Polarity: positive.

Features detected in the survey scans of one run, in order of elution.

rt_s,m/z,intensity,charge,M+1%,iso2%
566,165.988,1.3e1,-,-,-
566,139.992,1.9e1,-,-,-
566,101.074,8.8e0,-,-,-
568,100.015,7.0e0,-,-,-
569,154.991,1.6e1,-,-,-
569,112.518,1.4e1,-,-,-
569,102.011,5.9e0,-,-,-
570,153.987,1.1e1,-,-,-
571,143.960,1.7e1,-,-,-
571,171.997,1.3e1,-,-,-
572,102.096,6.1e0,-,-,-
572,145.936,1.5e1,-,-,-
572,213.881,5.1e0,-,-,-
573,182.991,1.7e1,-,-,-
573,140.999,1.4e1,-,-,-
574,112.960,1.8e1,-,-,-
574,128.957,4.7e1,-,-,-
574,327.015,5.1e0,-,-,-
575,169.983,1.8e1,-,-,-
576,111.984,2.6e1,-,-,-
576,241.889,2.4e1,-,-,-
576,182.985,2.0e1,-,-,-
576,223.992,6.1e0,-,-,-
576,101.507,5.1e0,-,-,-
577,154.988,2.5e1,-,-,-
577,112.957,1.2e1,-,-,-
577,142.961,8.2e0,-,-,-
577,176.980,5.1e0,-,-,-
577,139.994,2.6e1,-,-,-
578,258.896,1.6e1,-,-,-
579,140.995,1.6e1,-,-,-
579,114.971,9.1e0,-,-,-
580,242.896,7.1e0,-,-,-
581,101.074,7.1e0,-,-,-
581,113.015,1.4e1,-,-,-
581,127.970,7.1e0,-,-,-
582,143.960,1.9e1,-,-,-
582,185.992,5.1e0,-,-,-
582,142.994,8.8e0,-,-,-
583,183.077,1.5e1,-,-,-
